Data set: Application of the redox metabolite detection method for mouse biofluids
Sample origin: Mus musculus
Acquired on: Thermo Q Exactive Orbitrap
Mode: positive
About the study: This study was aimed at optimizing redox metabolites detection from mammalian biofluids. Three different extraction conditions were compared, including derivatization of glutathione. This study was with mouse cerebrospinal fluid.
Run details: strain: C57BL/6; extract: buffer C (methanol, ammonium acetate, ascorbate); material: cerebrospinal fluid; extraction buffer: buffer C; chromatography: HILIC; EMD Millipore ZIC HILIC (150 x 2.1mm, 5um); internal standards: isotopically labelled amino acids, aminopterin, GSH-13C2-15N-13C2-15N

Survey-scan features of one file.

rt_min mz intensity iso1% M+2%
6.68 388.393 2.2e4 - -
6.70 282.119 1.1e5 - -
6.70 246.094 4.2e4 - -
6.70 245.160 4.0e4 - -
6.70 628.550 3.0e4 - -
6.70 488.300 2.9e4 - -
6.70 166.071 2.8e4 - -
6.70 99.055 2.7e4 - -
6.70 202.071 2.6e4 - -
6.70 665.465 2.5e4 - -
6.70 684.611 2.4e4 - -
6.70 233.113 2.1e4 - -
6.73 201.087 1.0e5 - -
6.73 194.048 5.6e4 - -
6.73 267.058 5.3e4 - -
6.73 247.042 3.8e4 - -
6.73 200.016 3.4e4 - -
6.73 416.101 3.3e4 - -
6.73 173.153 3.2e4 - -
6.73 321.093 2.6e4 - -
6.73 188.129 2.4e4 - -
6.73 280.162 2.3e4 - -
6.73 309.226 2.3e4 - -
6.73 212.164 2.2e4 - -
6.73 277.179 2.1e4 - -
6.73 115.075 1.9e4 - -
6.75 386.119 8.6e4 - -
6.75 388.106 7.3e4 - -
6.75 306.299 3.1e4 - -
6.78 128.034 3.9e4 - -
6.78 168.138 3.2e4 - -
6.78 142.086 2.6e4 - -
6.78 251.033 2.4e4 - -
6.78 355.116 2.0e4 - -
6.80 294.081 6.0e4 - -
6.80 178.035 4.6e4 - -
6.80 554.980 3.9e4 - -
6.80 518.431 3.8e4 - -
6.80 546.463 3.4e4 - -
6.80 580.322 2.9e4 - -
